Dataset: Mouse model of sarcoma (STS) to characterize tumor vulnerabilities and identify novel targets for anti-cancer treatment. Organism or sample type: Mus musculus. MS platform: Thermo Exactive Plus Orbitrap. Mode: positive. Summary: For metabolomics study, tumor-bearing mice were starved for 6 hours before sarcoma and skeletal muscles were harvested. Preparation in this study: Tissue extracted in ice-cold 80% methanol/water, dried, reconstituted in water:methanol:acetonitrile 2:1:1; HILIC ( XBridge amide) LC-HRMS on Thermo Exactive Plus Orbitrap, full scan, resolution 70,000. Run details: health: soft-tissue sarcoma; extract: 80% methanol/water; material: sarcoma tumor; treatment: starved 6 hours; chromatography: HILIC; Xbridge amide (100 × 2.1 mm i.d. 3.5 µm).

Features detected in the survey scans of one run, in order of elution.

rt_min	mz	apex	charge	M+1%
6.59	108.056	2.7e4	-	-
6.59	188.080	2.7e4	-	-
6.59	103.050	2.4e4	-	-
6.59	813.610	2.3e4	-	-
6.59	345.204	2.3e4	-	-
6.59	249.061	2.2e4	-	-
6.59	79.054	2.1e4	-	-
6.59	814.536	2.1e4	-	-
6.61	245.077	2.4e5	-	-
6.61	149.060	1.5e5	1	13
6.61	107.049	8.2e4	-	-
6.61	104.058	7.6e4	-	-
6.61	155.045	5.3e4	-	-
6.61	256.097	4.8e4	-	-
6.61	857.586	4.8e4	-	-
6.61	179.045	3.2e4	-	-
6.61	248.077	2.7e4	-	-
6.64	167.084	4.7e4	-	-
6.64	192.066	3.7e4	-	-
6.64	136.076	2.3e4	-	-
6.68	85.029	7.8e4	-	-
6.68	257.074	4.5e4	-	-
6.68	246.080	2.5e4	-	-
6.70	254.136	1.4e5	1	12
6.70	756.552	1.3e5	-	-
6.70	211.144	8.0e4	-	-
6.70	233.152	7.7e4	-	-
6.70	314.092	4.0e4	-	-
6.70	173.081	3.7e4	-	-
6.70	872.557	3.4e4	1	48
6.70	273.049	3.3e4	-	-
6.70	94.065	3.1e4	-	-
6.70	828.552	2.4e4	1	57
6.70	195.063	2.0e4	-	-
6.70	270.111	2.0e4	-	-
6.72	169.134	1.6e5	1	9
6.72	280.103	4.5e4	-	-
6.75	209.092	9.4e4	1	10
6.75	243.053	4.1e4	-	-
6.77	87.100	4.9e5	1	2
6.77	283.033	1.6e5	-	-
6.77	798.541	1.0e5	-	-
6.77	286.115	9.3e4	-	-
6.77	856.582	8.4e4	-	-
6.77	210.050	6.3e4	-	-
6.77	203.139	5.8e4	-	-
6.77	166.095	5.7e4	-	-
6.77	274.274	4.6e4	-	-
6.77	296.089	4.6e4	-	-
6.77	84.620	3.3e4	-	-
6.77	172.145	3.0e4	-	-
6.77	264.054	2.8e4	-	-
6.77	162.998	2.4e4	-	-
6.77	546.333	2.4e4	-	-
6.77	175.072	2.3e4	-	-
6.79	101.107	1.5e5	-	-
6.79	133.099	7.6e4	-	-
6.79	578.442	2.6e4	-	-
6.79	337.143	2.1e4	-	-
6.81	114.128	3.8e5	1	8
6.81	176.066	1.4e5	-	-
6.81	132.109	4.3e4	-	-
6.81	139.123	2.7e4	-	-
6.81	132.112	2.5e4	-	-
6.83	137.046	3.7e5	-	-
6.83	284.099	3.3e5	1	11
6.83	322.055	2.4e5	1	9
6.83	306.081	2.4e5	1	13
6.83	102.103	1.6e5	-	-
6.83	140.038	1.4e5	-	-
6.83	298.097	1.4e5	-	-
6.83	87.044	9.4e4	-	-
6.83	141.102	8.9e4	-	-
6.83	166.073	5.9e4	-	-
6.83	772.527	4.4e4	1	48
6.83	799.545	4.2e4	-	-
6.83	260.186	4.2e4	-	-
6.83	188.055	4.0e4	-	-
6.83	200.085	2.8e4	-	-
6.83	160.108	2.5e4	-	-
6.83	288.290	2.2e4	-	-
6.85	152.057	3.9e5	1	6
6.85	546.489	3.6e4	1	46
6.90	230.139	4.4e5	1	11
6.90	247.094	2.2e5	1	11
6.90	123.055	2.1e5	-	-
6.90	202.119	2.0e5	1	8
6.90	175.058	1.9e5	-	-
6.90	124.087	1.8e5	1	6
6.90	302.197	1.1e5	-	-
6.90	122.081	6.2e4	-	-
6.90	172.097	5.1e4	-	-
6.90	137.059	3.5e4	-	-
6.90	242.114	3.2e4	-	-
6.90	99.531	3.0e4	-	-
6.90	86.060	2.8e4	-	-
6.90	260.150	2.3e4	-	-
6.90	143.118	2.1e4	-	-
6.90	198.088	2.1e4	-	-
6.90	83.060	2.1e4	-	-
